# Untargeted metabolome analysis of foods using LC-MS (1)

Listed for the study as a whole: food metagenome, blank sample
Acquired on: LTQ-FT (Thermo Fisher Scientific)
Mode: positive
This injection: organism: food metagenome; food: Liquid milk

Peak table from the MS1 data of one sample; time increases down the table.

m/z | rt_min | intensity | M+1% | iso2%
688.420 | 98.37 | 3.9e4 | 45 | 13
953.581 | 98.37 | 7.3e3 | - | -
561.193 | 98.37 | 5.5e3 | - | -
517.717 | 98.37 | 4.4e3 | - | -
480.158 | 98.43 | 6.5e3 | - | -
287.222 | 98.43 | 6.4e3 | - | -
627.366 | 98.43 | 4.4e3 | - | -
615.792 | 98.43 | 2.8e3 | - | -
445.120 | 98.49 | 1.1e4 | 45 | 23
644.494 | 98.49 | 8.6e3 | 34 | -
1120.599 | 98.49 | 3.8e3 | - | -
1024.507 | 98.49 | 3.8e3 | - | -
563.830 | 98.49 | 3.5e3 | - | -
337.143 | 98.49 | 3.1e3 | - | -
472.368 | 98.49 | 2.9e3 | - | -
644.395 | 98.53 | 2.3e4 | 45 | -
658.411 | 98.53 | 7.3e3 | 43 | -
463.130 | 98.53 | 6.4e3 | - | -
611.542 | 98.53 | 6.3e3 | 55 | -
392.275 | 98.53 | 4.8e3 | - | -
628.379 | 98.53 | 4.3e3 | - | -
790.510 | 98.53 | 3.8e3 | - | -
317.268 | 98.58 | 5.7e3 | - | -
746.479 | 98.58 | 5.1e3 | - | -
747.528 | 98.58 | 4.9e3 | 75 | -
1127.625 | 98.58 | 3.2e3 | - | -
693.382 | 98.58 | 3.0e3 | 65 | -
761.477 | 98.62 | 4.4e3 | - | -
472.363 | 98.62 | 3.9e3 | - | -
479.313 | 98.62 | 3.9e3 | - | -
458.347 | 98.66 | 4.8e3 | - | -
962.235 | 98.66 | 4.6e3 | - | -
371.279 | 98.66 | 3.6e3 | - | -
623.544 | 98.69 | 1.1e4 | 47 | -
750.200 | 98.69 | 4.6e3 | - | -
672.534 | 98.69 | 3.9e3 | - | -
546.355 | 98.69 | 3.0e3 | - | -
476.288 | 98.69 | 3.0e3 | - | -
600.368 | 98.73 | 1.1e4 | 51 | -
980.480 | 98.73 | 6.0e3 | 50 | -
748.645 | 98.73 | 3.6e3 | - | -
683.507 | 98.73 | 3.1e3 | - | -
615.486 | 98.73 | 2.8e3 | - | -
821.437 | 98.77 | 2.8e4 | 60 | 19
803.435 | 98.77 | 7.9e3 | - | -
761.464 | 98.77 | 4.3e3 | - | -
601.474 | 98.77 | 3.3e3 | - | -
583.343 | 98.77 | 3.0e3 | - | -
1125.868 | 98.82 | 3.1e3 | - | -
614.383 | 98.85 | 4.0e3 | - | -
460.355 | 98.85 | 4.0e3 | - | -
748.530 | 98.85 | 3.8e3 | - | -
1072.316 | 98.85 | 3.1e3 | 61 | -
600.469 | 98.89 | 8.7e3 | - | -
893.458 | 98.89 | 2.7e3 | - | -
628.497 | 98.93 | 3.3e3 | - | -
645.591 | 98.93 | 3.2e3 | - | -
841.130 | 98.97 | 2.9e3 | - | -
399.287 | 98.97 | 2.7e3 | - | -
556.340 | 99.01 | 5.0e3 | - | -
613.178 | 99.05 | 3.9e3 | - | -
570.357 | 99.05 | 3.6e3 | - | -
936.454 | 99.08 | 7.2e3 | - | -
571.461 | 99.08 | 3.1e3 | - | -
746.554 | 99.12 | 4.6e3 | - | -
965.829 | 99.16 | 3.1e3 | - | -
847.500 | 99.16 | 2.7e3 | - | -
556.443 | 99.20 | 9.0e3 | 33 | -
804.493 | 99.20 | 7.8e3 | - | -
613.813 | 99.20 | 6.5e3 | - | -
527.434 | 99.20 | 3.4e3 | - | -
472.364 | 99.24 | 3.3e3 | - | -
699.412 | 99.24 | 2.8e3 | - | -
748.639 | 99.28 | 4.5e3 | - | -
892.449 | 99.32 | 7.4e3 | - | -
952.855 | 99.32 | 3.3e3 | - | -
953.844 | 99.32 | 3.1e3 | - | -
686.536 | 99.32 | 2.7e3 | - | -
355.284 | 99.37 | 1.8e4 | 27 | -
892.436 | 99.37 | 8.1e3 | 48 | -
727.532 | 99.37 | 3.4e3 | - | -
747.089 | 99.37 | 3.3e3 | - | -
841.117 | 99.37 | 2.7e3 | - | -
649.559 | 99.41 | 1.8e4 | 56 | -
961.846 | 99.41 | 5.1e3 | - | -
962.846 | 99.41 | 5.0e3 | - | -
337.273 | 99.41 | 4.4e3 | - | -
1120.610 | 99.41 | 3.2e3 | - | -
612.643 | 99.48 | 4.4e3 | - | -
673.421 | 99.48 | 3.1e3 | - | -
600.363 | 99.48 | 2.6e3 | - | -
512.416 | 99.51 | 9.7e3 | 31 | -
848.440 | 99.51 | 8.6e3 | - | -
562.950 | 99.51 | 6.2e3 | - | -
964.822 | 99.51 | 5.5e3 | - | -
672.526 | 99.55 | 5.2e3 | - | -
805.489 | 99.55 | 4.1e3 | - | -
460.348 | 99.63 | 3.7e3 | - | -
700.428 | 99.63 | 2.8e3 | - | -
497.344 | 99.67 | 3.1e3 | - | -
953.851 | 99.71 | 3.0e3 | - | -
841.127 | 99.76 | 2.8e3 | - | -
640.557 | 99.85 | 9.5e3 | - | -
611.542 | 99.88 | 1.5e4 | 43 | 15
317.268 | 99.88 | 6.2e3 | - | -
613.186 | 99.88 | 4.6e3 | - | -
468.389 | 99.92 | 6.7e3 | 35 | -
923.824 | 99.92 | 4.9e3 | 49 | -
937.864 | 99.92 | 4.0e3 | - | -
784.411 | 99.92 | 2.8e3 | - | -
451.363 | 99.99 | 3.4e3 | - | -
654.592 | 100.03 | 4.3e3 | - | -
424.364 | 100.13 | 1.6e4 | - | -
658.513 | 100.13 | 1.3e4 | - | -
668.606 | 100.13 | 6.8e3 | - | -
407.336 | 100.13 | 6.1e3 | - | -
430.317 | 100.13 | 4.6e3 | - | -
376.289 | 100.13 | 4.3e3 | - | -
426.288 | 100.19 | 3.7e4 | 29 | -
614.485 | 100.19 | 1.9e4 | 37 | -
360.150 | 100.19 | 1.6e4 | - | -
866.533 | 100.19 | 7.2e3 | - | -
476.291 | 100.19 | 6.4e3 | - | -
718.513 | 100.19 | 6.2e3 | - | -
459.282 | 100.19 | 5.7e3 | - | -
378.285 | 100.19 | 5.5e3 | - | -
445.228 | 100.19 | 5.3e3 | - | -
696.510 | 100.19 | 5.3e3 | - | -
761.347 | 100.19 | 5.2e3 | - | -
429.318 | 100.19 | 4.0e3 | - | -
346.282 | 100.19 | 3.8e3 | - | -
655.387 | 100.19 | 3.0e3 | - | -
432.296 | 100.25 | 1.8e4 | - | -
380.337 | 100.25 | 1.1e4 | - | -
463.335 | 100.25 | 8.1e3 | - | -
479.205 | 100.25 | 5.4e3 | - | -
423.295 | 100.25 | 5.2e3 | - | -
675.751 | 100.25 | 5.0e3 | - | -
280.248 | 100.25 | 5.0e3 | - | -
703.540 | 100.25 | 4.4e3 | - | -
413.236 | 100.25 | 4.0e3 | - | -
394.245 | 100.25 | 2.8e3 | - | -
570.458 | 100.31 | 2.8e4 | 36 | -
732.450 | 100.31 | 1.8e4 | - | -
909.556 | 100.31 | 1.6e4 | - | -
628.502 | 100.31 | 1.3e4 | - | -
394.352 | 100.31 | 1.1e4 | - | -
628.388 | 100.31 | 6.7e3 | - | -
846.074 | 100.31 | 5.4e3 | - | -
408.370 | 100.31 | 4.3e3 | - | -
645.397 | 100.31 | 3.4e3 | - | -
663.453 | 100.35 | 3.5e4 | 44 | -
408.278 | 100.35 | 2.3e4 | - | -
848.516 | 100.35 | 1.5e4 | - | -
584.474 | 100.35 | 1.5e4 | - | -
821.504 | 100.35 | 1.3e4 | - | -
962.239 | 100.35 | 1.1e4 | - | -
350.327 | 100.35 | 7.8e3 | - | -
996.608 | 100.35 | 6.8e3 | - | -
764.533 | 100.35 | 6.4e3 | - | -
702.435 | 100.35 | 5.2e3 | - | -
936.567 | 100.35 | 3.9e3 | - | -
612.367 | 100.35 | 3.8e3 | - | -
496.340 | 100.40 | 3.3e4 | - | -
440.268 | 100.40 | 3.1e4 | 28 | -
952.581 | 100.40 | 1.8e4 | - | -
680.481 | 100.40 | 1.6e4 | 61 | -
422.294 | 100.40 | 1.5e4 | - | -
472.258 | 100.40 | 1.3e4 | - | -
716.323 | 100.40 | 1.1e4 | - | -
392.268 | 100.40 | 1.0e4 | - | -
716.554 | 100.40 | 9.2e3 | - | -
709.520 | 100.40 | 8.9e3 | - | -
365.105 | 100.40 | 8.9e3 | - | -
1127.628 | 100.40 | 7.5e3 | - | -
336.310 | 100.40 | 7.3e3 | - | -
546.359 | 100.40 | 6.8e3 | - | -
476.286 | 100.40 | 5.7e3 | - | -
1125.862 | 100.40 | 5.6e3 | - | -
1075.324 | 100.40 | 5.4e3 | - | -
966.817 | 100.40 | 5.1e3 | - | -
961.840 | 100.40 | 5.0e3 | - | -
315.252 | 100.40 | 4.1e3 | - | -
406.243 | 100.40 | 3.8e3 | - | -
371.226 | 100.40 | 3.4e3 | - | -
387.219 | 100.40 | 3.3e3 | - | -
734.509 | 100.43 | 1.1e4 | - | -
649.557 | 100.43 | 1.0e4 | - | -
266.233 | 100.43 | 8.9e3 | - | -
747.088 | 100.43 | 8.5e3 | - | -
1124.110 | 100.43 | 8.2e3 | - | -
1122.353 | 100.43 | 7.4e3 | - | -
708.515 | 100.43 | 6.0e3 | - | -
461.196 | 100.43 | 5.9e3 | - | -
223.988 | 100.43 | 5.8e3 | - | -
480.491 | 100.43 | 5.7e3 | - | -
694.497 | 100.48 | 3.0e4 | 51 | -
540.448 | 100.48 | 1.3e4 | - | -
561.192 | 100.48 | 1.1e4 | - | -
967.422 | 100.48 | 7.4e3 | - | -
490.269 | 100.48 | 7.3e3 | - | -
673.419 | 100.48 | 6.4e3 | - | -
509.406 | 100.48 | 6.0e3 | - | -
275.257 | 100.48 | 5.5e3 | - | -
343.124 | 100.48 | 5.2e3 | - | -
295.226 | 100.48 | 5.1e3 | - | -
429.207 | 100.48 | 5.0e3 | - | -
822.515 | 100.48 | 4.4e3 | - | -
486.264 | 100.48 | 4.2e3 | - | -
392.228 | 100.48 | 4.1e3 | - | -
747.523 | 100.53 | 2.8e4 | - | -
526.431 | 100.53 | 2.8e4 | 45 | -
805.489 | 100.53 | 1.2e4 | - | -
1120.603 | 100.53 | 1.0e4 | - | -
746.557 | 100.53 | 6.8e3 | - | -
346.259 | 100.53 | 6.8e3 | - | -
465.381 | 100.53 | 6.0e3 | - | -
629.504 | 100.53 | 5.9e3 | - | -
611.593 | 100.53 | 3.9e3 | - | -
733.510 | 100.58 | 2.0e4 | - | -
1073.310 | 100.58 | 7.6e3 | - | -
910.563 | 100.58 | 6.7e3 | - | -
468.256 | 100.58 | 5.9e3 | - | -
520.335 | 100.58 | 5.7e3 | - | -
658.403 | 100.58 | 3.3e3 | - | -
674.464 | 100.63 | 3.0e4 | - | -
482.405 | 100.63 | 2.7e4 | 24 | -
653.524 | 100.63 | 1.8e4 | 50 | -
454.282 | 100.63 | 1.7e4 | 23 | -
497.344 | 100.63 | 1.0e4 | - | -
672.526 | 100.63 | 9.8e3 | - | -
378.249 | 100.63 | 9.0e3 | - | -
702.540 | 100.63 | 8.1e3 | - | -
750.526 | 100.63 | 5.2e3 | - | -
547.357 | 100.63 | 4.8e3 | - | -
748.524 | 100.68 | 1.7e4 | - | -
1104.814 | 100.68 | 7.5e3 | - | -
421.351 | 100.68 | 6.1e3 | - | -
390.268 | 100.68 | 3.8e3 | - | -
669.513 | 100.68 | 3.8e3 | - | -
381.080 | 100.68 | 3.6e3 | - | -
718.515 | 100.74 | 1.3e4 | - | -
953.574 | 100.74 | 1.1e4 | - | -
761.461 | 100.74 | 1.0e4 | - | -
774.603 | 100.74 | 8.3e3 | - | -
716.547 | 100.74 | 6.5e3 | - | -
966.799 | 100.74 | 6.4e3 | - | -
409.281 | 100.74 | 5.4e3 | - | -
715.534 | 100.74 | 5.0e3 | - | -
284.266 | 100.74 | 4.0e3 | - | -
640.545 | 100.81 | 5.2e4 | - | -
438.379 | 100.81 | 2.0e4 | - | -
249.206 | 100.81 | 1.6e4 | - | -
422.257 | 100.81 | 9.9e3 | - | -
628.500 | 100.81 | 9.0e3 | - | -
1087.340 | 100.81 | 7.6e3 | - | -
445.290 | 100.81 | 3.7e3 | - | -
479.317 | 100.87 | 7.9e3 | - | -
642.512 | 100.87 | 5.0e3 | - | -
774.467 | 100.87 | 4.3e3 | - | -
364.342 | 100.87 | 4.1e3 | - | -
279.232 | 100.87 | 2.8e3 | - | -
458.278 | 100.92 | 2.3e4 | - | -
399.288 | 100.92 | 7.1e3 | - | -
377.326 | 100.92 | 5.5e3 | - | -
421.355 | 100.92 | 5.3e3 | - | -
689.430 | 100.92 | 4.7e3 | - | -
423.291 | 100.92 | 3.3e3 | - | -
804.492 | 100.98 | 2.1e4 | - | -
760.465 | 100.98 | 2.0e4 | - | -
301.274 | 100.98 | 1.3e4 | - | -
937.866 | 100.98 | 1.2e4 | - | -
563.834 | 100.98 | 1.0e4 | - | -
436.274 | 100.98 | 8.4e3 | - | -
394.353 | 100.98 | 8.4e3 | - | -
493.297 | 100.98 | 8.2e3 | - | -
408.369 | 100.98 | 6.8e3 | - | -
731.579 | 100.98 | 6.5e3 | - | -
436.307 | 100.98 | 6.1e3 | - | -
399.293 | 100.98 | 6.0e3 | - | -
518.837 | 100.98 | 5.7e3 | - | -
966.111 | 100.98 | 5.6e3 | - | -
667.510 | 100.98 | 5.6e3 | - | -
878.562 | 100.98 | 4.9e3 | - | -
707.583 | 100.98 | 4.7e3 | - | -
967.601 | 101.04 | 4.0e4 | - | -
668.346 | 101.04 | 3.9e4 | - | -
721.375 | 101.04 | 3.1e4 | - | -
949.589 | 101.04 | 2.3e4 | - | -
336.326 | 101.04 | 1.3e4 | - | -
964.820 | 101.04 | 1.2e4 | - | -
461.305 | 101.04 | 1.2e4 | - | -
645.590 | 101.04 | 8.7e3 | - | -
355.230 | 101.04 | 8.3e3 | - | -
560.318 | 101.04 | 7.9e3 | - | -
350.326 | 101.04 | 6.7e3 | - | -
615.790 | 101.04 | 6.0e3 | - | -
1125.848 | 101.04 | 5.8e3 | - | -
1122.332 | 101.04 | 5.8e3 | - | -
378.286 | 101.04 | 4.4e3 | - | -
685.523 | 101.10 | 1.1e4 | - | -
953.591 | 101.10 | 1.1e4 | - | -
673.219 | 101.10 | 7.7e3 | - | -
700.433 | 101.10 | 6.7e3 | - | -
480.490 | 101.10 | 5.7e3 | - | -
1076.296 | 101.10 | 4.9e3 | - | -
295.227 | 101.10 | 4.8e3 | - | -
511.307 | 101.10 | 4.5e3 | - | -
394.245 | 101.10 | 4.5e3 | - | -
426.237 | 101.10 | 2.7e3 | - | -
730.570 | 101.15 | 1.3e4 | - | -
750.203 | 101.15 | 1.1e4 | - | -
560.753 | 101.15 | 6.9e3 | - | -
357.246 | 101.15 | 6.7e3 | - | -
433.331 | 101.22 | 1.2e4 | - | -
717.453 | 101.30 | 8.6e3 | - | -
447.217 | 101.30 | 8.5e3 | - | -
593.158 | 101.30 | 5.8e3 | - | -
715.545 | 101.30 | 3.8e3 | - | -
1086.333 | 101.36 | 7.7e3 | - | -
687.545 | 101.36 | 7.4e3 | - | -
706.574 | 101.36 | 6.8e3 | - | -
669.514 | 101.36 | 6.5e3 | - | -
584.368 | 101.36 | 4.9e3 | - | -
527.432 | 101.36 | 4.0e3 | - | -
968.807 | 101.36 | 4.0e3 | - | -
460.369 | 101.40 | 1.1e4 | - | -
519.215 | 101.40 | 5.3e3 | - | -
609.529 | 101.40 | 4.1e3 | - | -
665.553 | 101.44 | 5.4e4 | - | -
743.531 | 101.44 | 1.0e4 | - | -
563.829 | 101.44 | 8.8e3 | - | -
497.418 | 101.44 | 4.5e3 | - | -
739.573 | 101.44 | 3.6e3 | - | -
699.414 | 101.44 | 3.1e3 | - | -
686.540 | 101.48 | 1.8e4 | - | -
716.438 | 101.48 | 1.8e4 | - | -
977.839 | 101.48 | 1.4e4 | 49 | -
496.421 | 101.48 | 1.2e4 | - | -
954.858 | 101.48 | 1.0e4 | - | -
1146.313 | 101.48 | 5.4e3 | - | -
702.443 | 101.48 | 4.5e3 | - | -
381.081 | 101.48 | 3.9e3 | - | -
376.288 | 101.48 | 3.3e3 | - | -
513.387 | 101.51 | 5.8e3 | - | -
483.068 | 101.51 | 5.3e3 | - | -
475.343 | 101.51 | 4.8e3 | - | -
775.599 | 101.51 | 3.7e3 | - | -
749.535 | 101.51 | 2.7e3 | - | -
937.854 | 101.56 | 1.3e4 | 71 | -
417.296 | 101.56 | 1.0e4 | - | -
396.259 | 101.56 | 7.3e3 | - | -
849.529 | 101.56 | 6.2e3 | - | -
671.548 | 101.60 | 1.2e4 | - | -
805.497 | 101.60 | 1.0e4 | - | -
614.181 | 101.60 | 8.8e3 | - | -
519.211 | 101.60 | 6.8e3 | - | -
656.397 | 101.60 | 6.4e3 | - | -
421.353 | 101.60 | 5.3e3 | - | -
490.265 | 101.60 | 5.3e3 | - | -
360.277 | 101.60 | 4.5e3 | - | -
482.095 | 101.60 | 4.4e3 | - | -
439.379 | 101.60 | 3.6e3 | - | -
686.429 | 101.60 | 3.2e3 | - | -
452.396 | 101.66 | 9.3e3 | - | -
1124.093 | 101.66 | 8.0e3 | - | -
474.378 | 101.66 | 6.2e3 | - | -
488.395 | 101.66 | 5.8e3 | - | -
841.134 | 101.66 | 5.6e3 | - | -
560.758 | 101.66 | 5.1e3 | - | -
413.302 | 101.66 | 4.8e3 | - | -
1086.326 | 101.70 | 1.5e4 | - | -
965.825 | 101.70 | 1.2e4 | - | -
475.316 | 101.70 | 6.5e3 | - | -
494.296 | 101.70 | 5.9e3 | - | -
207.159 | 101.70 | 3.4e3 | - | -
336.326 | 101.75 | 4.4e4 | 21 | -
654.520 | 101.75 | 6.7e3 | - | -
700.428 | 101.75 | 5.8e3 | - | -
866.544 | 101.75 | 5.7e3 | - | -
479.314 | 101.80 | 9.7e3 | - | -
628.390 | 101.80 | 8.3e3 | - | -
1148.329 | 101.80 | 6.8e3 | - | -
539.405 | 101.80 | 6.8e3 | - | -
1014.860 | 101.80 | 5.3e3 | - | -
631.114 | 101.80 | 4.3e3 | - | -
642.522 | 101.85 | 1.5e4 | - | -
486.380 | 101.85 | 1.0e4 | - | -
592.548 | 101.85 | 8.4e3 | - | -
431.275 | 101.85 | 8.3e3 | - | -
394.352 | 101.85 | 8.1e3 | - | -
500.396 | 101.85 | 7.5e3 | - | -
1146.342 | 101.85 | 6.8e3 | - | -
731.578 | 101.85 | 6.4e3 | - | -
1040.289 | 101.85 | 5.3e3 | - | -
462.309 | 101.85 | 4.5e3 | - | -
280.263 | 101.89 | 2.8e4 | - | -
964.824 | 101.89 | 1.2e4 | - | -
460.359 | 101.89 | 1.2e4 | - | -
761.467 | 101.89 | 9.0e3 | - | -
